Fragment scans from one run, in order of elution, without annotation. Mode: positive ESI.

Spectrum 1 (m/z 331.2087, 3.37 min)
vs [>60%]: 331.2090
m [5-25%]: 121.0144 / 137.0070 / 153.0025 / 171.0134 / 223.1187 / 307.2111 / 329.1909
w [<5%]: 93.0739 / 109.0204 / 123.0814 / 139.0272 / 155.0216 / 163.0963 / 172.0186 / 224.1197 / 237.1183 / 239.1130 / 240.1110 / 273.0992 / 284.0634 / 289.2012 / 299.1184 / 308.2178 / 309.1657 / 309.2079 / 329.0919 / 329.1501

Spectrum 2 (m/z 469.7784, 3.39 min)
vs [>60%]: 89.0605 / 133.0868 / 177.1133
s [25-60%]: 188.1040 / 210.1160 / 461.2693
m [5-25%]: 87.0427 / 103.0374 / 144.0789 / 155.1002 / 166.0909 / 199.1254 / 221.1411 / 232.1250 / 237.0557 / 243.1543 / 254.1652 / 265.1593 / 276.1519 / 307.2171 / 353.2271 / 417.2422 / 439.2220 / 439.4865 / 450.2880 / 461.7693 / 467.2956 / 468.2188

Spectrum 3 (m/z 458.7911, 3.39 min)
vs [>60%]: 89.0591 / 133.0857
s [25-60%]: 177.1118 / 199.1257 / 221.1382
m [5-25%]: 87.0454 / 103.0752 / 124.0793 / 131.0672 / 133.0556 / 144.0785 / 168.0808 / 175.0359 / 198.1050 / 204.0853 / 245.1081 / 246.1071 / 266.1732 / 272.1533 / 283.1763 / 284.2329 / 288.1918 / 319.0538 / 356.0110 / 439.2485 / 440.0734 / 457.1745 / 457.2557

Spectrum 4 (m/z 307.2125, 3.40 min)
vs [>60%]: 307.2106
s [25-60%]: 121.0136 / 137.0088 / 171.0139 / 223.1183
m [5-25%]: 153.0025 / 155.0193 / 172.0134 / 173.0101 / 224.1178 / 239.1147 / 240.1137 / 289.1501 / 289.2012 / 305.1850
w [<5%]: 85.0658 / 85.1221 / 95.0507 / 115.0750 / 118.9978 / 122.0154 / 123.0143 / 138.0070 / 154.0029 / 156.0173 / 205.1094 / 231.0970 / 305.1470

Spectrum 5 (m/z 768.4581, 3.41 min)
vs [>60%]: 768.4619
m [5-25%]: 89.0616 / 133.0866 / 177.1111
w [<5%]: 87.0475 / 146.0999 / 157.0846 / 161.0823 / 175.0966 / 205.1134 / 257.0738 / 383.2018 / 401.2301 / 461.2231 / 493.2942 / 547.6049 / 589.6984 / 644.2670 / 647.7237 / 668.7495 / 706.9796 / 708.3082 / 722.3270 / 723.4644 / 726.4647 / 751.4462 / 766.4923 / 766.9540

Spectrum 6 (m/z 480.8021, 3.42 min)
vs [>60%]: 89.0597 / 133.0855
s [25-60%]: 177.1120
m [5-25%]: 80.0565 / 87.0457 / 102.0673 / 144.0769 / 155.0984 / 166.0889 / 168.1047 / 188.1049 / 199.1257 / 221.1384 / 232.1256 / 240.1372 / 243.1530 / 265.1409 / 265.1684 / 289.1670 / 309.1965 / 341.1721 / 438.2946 / 461.2520 / 472.2884 / 472.7859 / 479.2469 / 479.2871
w [<5%]: 419.2277

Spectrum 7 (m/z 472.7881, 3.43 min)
vs [>60%]: 89.0600 / 133.0843
s [25-60%]: 155.0993 / 177.1117
m [5-25%]: 80.0536 / 87.0421 / 90.0625 / 113.0595 / 124.0826 / 134.0902 / 150.0297 / 186.1187 / 199.1286 / 199.1718 / 232.1352 / 240.1165 / 240.1514 / 250.1352 / 251.1186 / 265.1589 / 305.1459 / 309.1927 / 326.2472 / 363.6512 / 386.1318 / 417.7535 / 433.3005 / 459.2887

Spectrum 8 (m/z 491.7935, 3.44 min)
vs [>60%]: 89.0592 / 133.0871
s [25-60%]: 483.2788
m [5-25%]: 75.1104 / 107.0722 / 146.0731 / 155.0984 / 166.0900 / 167.9582 / 177.1142 / 188.1016 / 199.1269 / 210.1170 / 221.1340 / 232.1315 / 233.0761 / 254.1421 / 274.1711 / 276.1612 / 287.1762 / 289.7463 / 291.1035 / 322.8314 / 337.1079 / 459.2964 / 472.2898 / 480.7987 / 482.1082

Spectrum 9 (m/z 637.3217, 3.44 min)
vs [>60%]: 344.1736 / 637.3268
s [25-60%]: 343.1621
m [5-25%]: 87.0430 / 137.0970 / 144.0882 / 155.1201 / 161.0977 / 178.0948 / 202.0788 / 211.1268 / 217.0787 / 250.1428 / 271.1427 / 285.1607 / 299.1786 / 345.1778 / 425.0544 / 439.0754 / 450.1393 / 469.2505 / 508.0618 / 512.2372 / 540.4263 / 551.2447 / 553.6559 / 591.2101 / 618.2304

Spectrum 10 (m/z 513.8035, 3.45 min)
vs [>60%]: 89.0593 / 133.0847 / 177.1112
s [25-60%]: 87.0472 / 188.1048 / 221.1366 / 232.1300 / 503.3246 / 505.2966 / 505.8076 / 513.8017
m [5-25%]: 90.0633 / 144.0779 / 166.0944 / 178.1156 / 210.1201 / 218.0975 / 243.1508 / 254.1406 / 262.9745 / 310.1990 / 317.2000 / 439.2606 / 491.2494 / 494.3001 / 502.8251 / 506.2980 / 512.2531

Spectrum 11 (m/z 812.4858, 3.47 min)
vs [>60%]: 812.4877
m [5-25%]: 89.0613 / 131.0732 / 132.0460 / 133.0898 / 153.0902 / 170.0454 / 178.1145 / 201.0992 / 235.1472 / 256.1091 / 274.1455 / 280.1744 / 338.2233 / 351.3036 / 437.1499 / 451.2778 / 472.0168 / 486.5900 / 508.3024 / 518.5264 / 544.0959 / 585.1800 / 609.6113 / 641.7287 / 653.2924 / 708.6646 / 742.5371

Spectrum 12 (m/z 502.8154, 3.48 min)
vs [>60%]: 89.0603
s [25-60%]: 133.0846 / 177.1113 / 221.1361 / 265.1613
m [5-25%]: 102.0684 / 124.0822 / 131.0701 / 134.0887 / 146.0995 / 147.0979 / 155.1014 / 166.0848 / 175.0968 / 188.1078 / 199.1231 / 206.1186 / 210.1177 / 243.1516 / 316.1791 / 437.0695 / 472.2513 / 479.2256 / 480.8076 / 485.2888 / 494.8185 / 495.3203 / 501.2605

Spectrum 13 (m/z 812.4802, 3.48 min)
vs [>60%]: 812.4847
m [5-25%]: 89.0581 / 109.0682 / 131.0836 / 133.0846 / 163.0079 / 177.0844 / 188.0170 / 201.1163 / 205.1361 / 220.1009 / 249.1405 / 287.1326 / 321.1251 / 357.0719 / 367.1867 / 401.1671 / 446.9915 / 560.3466 / 572.6617 / 573.1891 / 615.8286 / 659.0361 / 687.3205 / 723.7327 / 769.3317 / 773.8714 / 794.4142

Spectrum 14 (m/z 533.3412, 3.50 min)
vs [>60%]: 89.0591 / 133.0857 / 527.3068
s [25-60%]: 177.1115 / 221.1377
m [5-25%]: 144.0770 / 166.0816 / 175.0943 / 188.1008 / 232.1264 / 243.1510 / 254.1399 / 274.1781 / 287.1764 / 364.2138 / 373.1670 / 377.1446 / 424.1519 / 494.3040 / 516.3300 / 523.2682 / 524.8394 / 525.3400 / 525.8298 / 526.3323 / 527.8011 / 531.2496 / 533.3427

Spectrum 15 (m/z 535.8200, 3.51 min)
vs [>60%]: 89.0588 / 133.0868 / 527.2995
s [25-60%]: 177.1128 / 221.1335 / 243.1505 / 254.1497 / 305.1915 / 525.3278 / 527.8016 / 535.8150
m [5-25%]: 95.0876 / 124.0811 / 134.0884 / 193.0455 / 195.0946 / 232.1262 / 251.1468 / 262.1291 / 287.1435 / 298.1689 / 516.3258 / 516.8156 / 523.2770 / 524.8297 / 533.3287 / 533.3538 / 534.2756

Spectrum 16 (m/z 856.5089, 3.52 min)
vs [>60%]: 89.0633 / 133.0849
s [25-60%]: 145.0473 / 185.0834 / 203.0742 / 242.0810 / 243.1232 / 271.1676 / 285.2170 / 308.1584 / 319.1649 / 374.9786 / 390.2261 / 395.1320 / 444.4472 / 451.8024 / 551.0514 / 573.3662 / 600.6368 / 617.0096 / 640.3646 / 641.1793 / 644.5948 / 645.3851 / 711.2985 / 821.4149 / 831.7094 / 853.9744

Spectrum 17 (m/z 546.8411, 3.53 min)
vs [>60%]: 133.0858
s [25-60%]: 89.0588 / 177.1118 / 221.1392 / 545.2864
m [5-25%]: 80.0553 / 87.0417 / 117.0893 / 131.0745 / 155.1010 / 175.0946 / 188.1073 / 190.1259 / 208.1379 / 210.1167 / 230.0797 / 232.1377 / 243.1445 / 249.1388 / 265.1711 / 295.6913 / 309.0437 / 309.1803 / 317.7035 / 485.3056 / 516.8106 / 538.3182 / 538.8431

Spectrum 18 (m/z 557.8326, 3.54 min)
vs [>60%]: 89.0609 / 133.0873 / 549.3228 / 557.8318
s [25-60%]: 144.0782 / 177.1100 / 232.1325 / 254.1463 / 546.8405 / 549.8158 / 556.2800
m [5-25%]: 87.0454 / 90.0634 / 124.0802 / 166.0899 / 175.0979 / 178.1180 / 180.1047 / 188.1030 / 221.1346 / 276.1562 / 295.6918 / 298.1768 / 327.1805 / 538.8326 / 547.3459 / 550.3247 / 555.8493

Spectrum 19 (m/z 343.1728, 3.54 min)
vs [>60%]: 200.0977 / 263.1445
s [25-60%]: 158.0528
m [5-25%]: 85.0851 / 99.0428 / 140.0475 / 167.0616 / 169.0525 / 175.1209 / 183.0506 / 191.0934 / 193.0830 / 202.0930 / 209.1067 / 212.9519 / 229.0583 / 243.0684 / 255.0859 / 255.2333 / 262.1589 / 264.0971 / 264.1400 / 272.1487 / 291.2032 / 299.1897 / 305.1879 / 307.1794 / 314.9186

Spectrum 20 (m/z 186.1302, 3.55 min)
vs [>60%]: 163.1145
s [25-60%]: 181.1249
m [5-25%]: 75.0260 / 107.0518 / 127.0948 / 145.1047 / 164.1154 / 186.1312
w [<5%]: 93.0387 / 95.0162 / 128.0956 / 182.1278

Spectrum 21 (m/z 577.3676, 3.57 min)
vs [>60%]: 89.0601 / 571.3325
s [25-60%]: 133.0857 / 210.1170 / 568.8511 / 577.3652
m [5-25%]: 87.0468 / 144.0764 / 155.1005 / 166.0911 / 177.1095 / 188.1074 / 193.0481 / 219.1185 / 233.0732 / 254.1423 / 265.1597 / 298.1703 / 320.1780 / 456.1949 / 527.3362 / 566.6544 / 569.3531 / 569.8483 / 571.8417 / 572.3516 / 575.3018 / 575.8141

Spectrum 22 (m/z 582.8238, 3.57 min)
vs [>60%]: 582.8248
m [5-25%]: 89.0602 / 133.0857 / 166.0918 / 175.1002 / 177.1131 / 210.1169 / 213.0459 / 232.1238 / 276.1476 / 353.2238 / 571.3286 / 572.8381 / 579.3054 / 579.8453 / 580.3388 / 581.2923
w [<5%]: 112.0525 / 134.0897 / 188.0978 / 189.0428 / 235.0857 / 237.0716 / 254.1433 / 518.8180 / 571.8384 / 572.3267 / 580.8629

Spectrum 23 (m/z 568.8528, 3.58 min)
vs [>60%]: 89.0596 / 133.0854 / 177.1121
s [25-60%]: 199.1259 / 221.1393 / 232.1278 / 567.2966
m [5-25%]: 80.0529 / 155.1005 / 166.0894 / 188.0987 / 210.1187 / 229.1382 / 230.1546 / 239.1541 / 252.1587 / 253.1447 / 254.1411 / 265.0732 / 265.1664 / 266.1607 / 274.1748 / 287.1770 / 303.0422 / 311.1829 / 397.2445 / 560.7805 / 568.8470

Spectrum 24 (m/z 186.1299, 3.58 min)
vs [>60%]: 163.1147
s [25-60%]: 181.1253
m [5-25%]: 75.0261 / 99.0619 / 127.0944 / 145.1056 / 164.1145 / 186.1314

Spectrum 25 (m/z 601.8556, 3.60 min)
vs [>60%]: 89.0597 / 601.8507
s [25-60%]: 133.0854 / 177.1129 / 590.8715 / 593.3456 / 599.8833
m [5-25%]: 144.0748 / 155.1005 / 165.0536 / 178.1091 / 210.1189 / 221.1337 / 232.1328 / 254.1519 / 276.1591 / 295.7016 / 298.1766 / 342.1975 / 391.1908 / 436.2541 / 552.3195 / 571.2776 / 583.3463 / 591.3725 / 593.8420 / 594.3481 / 599.3831

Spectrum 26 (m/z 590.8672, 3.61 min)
vs [>60%]: 89.0606 / 133.0868
s [25-60%]: 177.1130 / 589.3088
m [5-25%]: 90.0667 / 91.0625 / 117.0863 / 146.0953 / 161.0811 / 166.0863 / 175.0951 / 177.0887 / 178.1152 / 183.1021 / 199.1239 / 210.1187 / 221.1375 / 222.1438 / 273.1573 / 295.6890 / 305.1844 / 353.2131 / 512.9445 / 514.9256 / 581.8644 / 582.3572 / 582.8594 / 590.8754

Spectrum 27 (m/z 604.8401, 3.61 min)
vs [>60%]: 604.8381
s [25-60%]: 89.0602 / 601.8583
m [5-25%]: 133.0838 / 166.0860 / 177.1094 / 178.1168 / 199.1233 / 221.1274 / 261.1289 / 287.1831 / 298.1714 / 412.0440 / 490.7866 / 508.2437 / 593.8364 / 601.3306 / 602.3592 / 602.8649
w [<5%]: 87.0411 / 157.0869 / 175.0979 / 417.2249 / 417.6650 / 459.9550 / 577.0137 / 593.3629 / 602.3015

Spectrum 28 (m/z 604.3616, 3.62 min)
vs [>60%]: 89.0599 / 133.0853 / 177.1112
s [25-60%]: 199.1243 / 221.1392
m [5-25%]: 80.0551 / 87.0451 / 111.0743 / 131.0717 / 155.1029 / 166.0881 / 175.0954 / 236.1355 / 243.1543 / 254.0722 / 254.1399 / 265.1632 / 295.1585 / 309.1879 / 529.2891 / 591.3613 / 593.3510 / 593.8452 / 597.8680 / 601.3273 / 601.8324 / 602.3386 / 602.8530

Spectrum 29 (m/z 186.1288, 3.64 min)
vs [>60%]: 163.1151
s [25-60%]: 181.1262
m [5-25%]: 75.0266 / 127.0948 / 145.1046 / 164.1150 / 186.1310
w [<5%]: 93.0372 / 95.0154 / 182.1259

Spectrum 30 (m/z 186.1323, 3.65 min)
vs [>60%]: 163.1149
s [25-60%]: 181.1258
m [5-25%]: 75.0262 / 79.0214 / 127.0938 / 145.1043 / 164.1159 / 186.1315
w [<5%]: 93.0369 / 146.1059 / 182.1280

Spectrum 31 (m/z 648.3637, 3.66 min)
vs [>60%]: 648.3626
m [5-25%]: 144.0789 / 177.1127 / 276.1562 / 637.3721 / 637.8718 / 645.8825 / 646.3918
w [<5%]: 87.0472 / 89.0591 / 131.0731 / 131.0887 / 133.0833 / 188.1030 / 210.1148 / 221.1351 / 223.1189 / 232.1325 / 331.1766 / 433.2533 / 438.9389 / 475.6966 / 527.3068 / 594.0497 / 607.4023 / 638.3719 / 645.3462 / 646.2646

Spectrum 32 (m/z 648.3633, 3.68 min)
vs [>60%]: 648.3632
s [25-60%]: 89.0603 / 133.0877 / 177.1123 / 646.3950
m [5-25%]: 90.0662 / 124.0817 / 155.0974 / 161.1167 / 221.1403 / 243.1535 / 265.1612 / 283.1789 / 290.6956 / 317.7138 / 371.0853 / 394.7182 / 485.2986 / 560.8566 / 635.3782 / 637.3714 / 637.8698 / 645.3112 / 645.3659 / 645.3992 / 645.8725 / 646.2639
w [<5%]: 121.1028

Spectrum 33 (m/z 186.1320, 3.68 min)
vs [>60%]: 163.1153
s [25-60%]: 145.1049 / 181.1250
m [5-25%]: 75.0267 / 93.0366 / 127.0948 / 164.1180 / 186.1305
w [<5%]: 79.0223 / 121.0688 / 182.1289

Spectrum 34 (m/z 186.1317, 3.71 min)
vs [>60%]: 163.1151
s [25-60%]: 181.1251
m [5-25%]: 75.0261 / 127.0943 / 145.1034 / 164.1154 / 186.1304
w [<5%]: 107.0521 / 146.1049

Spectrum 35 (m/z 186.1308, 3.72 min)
vs [>60%]: 163.1150
s [25-60%]: 181.1255
m [5-25%]: 75.0264 / 127.0939 / 145.1041 / 164.1151 / 186.1310
w [<5%]: 79.0210 / 93.0374 / 99.0632 / 107.0519 / 157.1025 / 182.1283

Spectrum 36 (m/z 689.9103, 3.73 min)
vs [>60%]: 133.0850 / 689.9116
s [25-60%]: 89.0602 / 687.4348 / 687.9514
m [5-25%]: 80.0560 / 134.0897 / 166.0914 / 175.1015 / 177.1079 / 186.1257 / 199.1296 / 225.7849 / 269.1818 / 283.1783 / 357.1961 / 361.7360 / 406.1041 / 430.0566 / 448.7028 / 513.6711 / 572.5705 / 633.5873 / 678.9239 / 679.4138 / 679.9360 / 680.2700 / 688.3576

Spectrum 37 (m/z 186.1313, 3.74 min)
vs [>60%]: 163.1147
s [25-60%]: 181.1255
m [5-25%]: 75.0258 / 127.0938 / 145.1048 / 164.1183 / 186.1305
w [<5%]: 79.0219

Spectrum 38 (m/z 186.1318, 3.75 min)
vs [>60%]: 163.1150
m [5-25%]: 75.0262 / 107.0512 / 127.0937 / 145.1046 / 164.1176 / 181.1254 / 182.1288 / 186.1304
w [<5%]: 77.0053 / 79.0208 / 95.0158

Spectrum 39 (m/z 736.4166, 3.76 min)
vs [>60%]: 736.4135
s [25-60%]: 733.9423
m [5-25%]: 89.0598 / 133.0849 / 734.4426
w [<5%]: 143.0724 / 215.0900 / 276.1749 / 363.7265 / 367.2106 / 391.6565 / 403.4898 / 415.4888 / 443.7679 / 472.2597 / 473.1796 / 505.2839 / 538.3096 / 563.3049 / 564.3393 / 614.6945 / 631.3734 / 680.8866 / 682.4091 / 715.1145 / 725.4300 / 732.7379 / 734.3046

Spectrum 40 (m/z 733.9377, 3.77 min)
vs [>60%]: 731.4670 / 733.9372
s [25-60%]: 89.0579 / 133.0835 / 722.9282 / 731.9729
m [5-25%]: 90.0682 / 129.1075 / 144.0733 / 146.0918 / 155.1062 / 167.1025 / 177.1142 / 195.1021 / 205.0788 / 229.1322 / 267.1162 / 287.2137 / 291.0965 / 301.0650 / 308.1538 / 545.8304 / 613.2878 / 639.3177 / 652.6503 / 720.3778 / 725.4123 / 731.2579

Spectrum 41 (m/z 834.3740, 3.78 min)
vs [>60%]: 180.1014
m [5-25%]: 126.0912 / 181.1035 / 305.1868 / 306.1862 / 530.1952 / 531.1962 / 834.3698
w [<5%]: 129.0637 / 133.1031 / 148.0793 / 406.1250 / 491.5789 / 647.0518

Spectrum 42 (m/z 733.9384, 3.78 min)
vs [>60%]: 89.0608 / 731.4539 / 731.9591 / 733.9355
s [25-60%]: 133.0839 / 175.1031 / 177.1081 / 180.1004 / 213.0534 / 219.1347 / 232.1232 / 280.1861 / 293.0854 / 297.1428 / 309.1923 / 361.1800 / 378.2460 / 444.2055 / 546.1827 / 556.1719 / 641.7752 / 701.7828 / 722.9389 / 732.3728
m [5-25%]: 144.0796 / 269.1970 / 452.1721 / 503.7153

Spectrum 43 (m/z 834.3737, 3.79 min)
vs [>60%]: 180.1022
s [25-60%]: 305.1853 / 530.1960
m [5-25%]: 181.1038 / 306.1903 / 834.3734
w [<5%]: 121.0898 / 531.1928 / 831.3877

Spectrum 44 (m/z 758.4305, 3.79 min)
vs [>60%]: 758.4321
s [25-60%]: 755.9572 / 756.4481
m [5-25%]: 79.0548 / 89.0606 / 103.0415 / 133.0883 / 177.1124 / 393.2141 / 474.7045 / 754.4258
w [<5%]: 100.1082 / 166.0922 / 173.0998 / 175.0239 / 183.0084 / 188.1051 / 229.0502 / 383.2098 / 427.2049 / 436.6618 / 442.2013 / 582.2999 / 595.6994 / 697.3407 / 723.3966 / 743.1190 / 756.3337

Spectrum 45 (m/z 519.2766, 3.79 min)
vs [>60%]: 519.2758
m [5-25%]: 89.0586 / 133.0860 / 180.1023
w [<5%]: 84.0824 / 95.0506 / 102.0677 / 121.0603 / 124.0815 / 144.0756 / 158.8533 / 163.1161 / 168.0973 / 197.0098 / 218.1051 / 224.1515 / 237.1184 / 265.1147 / 283.1448 / 343.1213 / 347.1982 / 367.1067 / 399.2445 / 405.1604 / 411.2304 / 443.0499 / 502.2466 / 515.2417

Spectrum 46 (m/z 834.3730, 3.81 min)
vs [>60%]: 180.1014
s [25-60%]: 305.1876
m [5-25%]: 181.1024 / 530.1964 / 531.2023 / 834.3694
w [<5%]: 306.1864

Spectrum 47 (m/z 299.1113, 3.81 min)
vs [>60%]: 299.1073
m [5-25%]: 109.0662 / 127.0754 / 132.9611 / 133.0297 / 139.1090 / 145.0923 / 157.0692 / 157.1244 / 163.1116 / 185.0692 / 186.2225 / 198.9196 / 211.0599 / 211.1734 / 225.1042 / 237.0865 / 249.0317 / 249.1022 / 257.0804 / 261.1089 / 267.1184 / 268.9068 / 277.0912 / 279.2080 / 282.1736 / 297.2065 / 297.2459

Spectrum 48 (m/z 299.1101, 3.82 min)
vs [>60%]: 299.1114
m [5-25%]: 83.0623 / 83.0869 / 95.0773 / 98.8662 / 123.0782 / 126.0955 / 128.0786 / 134.0549 / 163.1081 / 169.0979 / 171.0287 / 180.1074 / 185.0422 / 210.1336 / 231.0911 / 235.1238 / 249.2369 / 259.0909 / 261.1596 / 263.1194 / 265.1800 / 268.0624 / 277.0987 / 279.2330 / 283.2111 / 297.1335 / 297.1689

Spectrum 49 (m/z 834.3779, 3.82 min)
vs [>60%]: 180.1017
s [25-60%]: 530.1940
m [5-25%]: 181.1068 / 305.1841 / 306.1855 / 531.2043 / 834.3770
w [<5%]: 97.0683 / 123.0767 / 193.0818 / 417.2156 / 466.2119 / 515.2503 / 772.6776 / 803.4673

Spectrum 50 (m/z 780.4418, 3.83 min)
vs [>60%]: 780.4436
m [5-25%]: 124.0802 / 137.0967 / 204.0950 / 211.0956 / 217.1215 / 221.0128 / 283.1929 / 287.1565 / 292.0631 / 327.1009 / 358.2520 / 430.6872 / 511.7287 / 547.2464 / 597.2986 / 615.1895 / 629.2731 / 666.4250 / 669.7484 / 719.4426 / 725.3236 / 752.4011 / 760.2734 / 766.4726 / 769.4659 / 777.9653 / 778.4599

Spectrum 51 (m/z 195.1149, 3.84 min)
vs [>60%]: 195.1137
m [5-25%]: 122.1073 / 135.0440 / 139.0530 / 154.0651 / 176.0345 / 177.1021 / 184.0244 / 189.0451 / 193.0888
w [<5%]: 90.0643 / 99.0825 / 107.0580 / 123.0207 / 131.0841 / 132.9971 / 135.0779 / 136.1203 / 137.0370 / 137.0749 / 137.0998 / 146.1023 / 155.0021 / 170.9524 / 176.9997 / 177.0500 / 188.0365 / 191.0250

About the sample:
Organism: Homo sapiens
Instrument: maXis impact HD
Study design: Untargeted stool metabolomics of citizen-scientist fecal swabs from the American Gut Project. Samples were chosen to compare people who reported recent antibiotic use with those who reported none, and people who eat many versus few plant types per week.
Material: stool (fecal swab)
Extract: 90% ethanol-water
Method: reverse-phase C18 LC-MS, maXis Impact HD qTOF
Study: American Gut Phase 1 - Metabolomics
Accession: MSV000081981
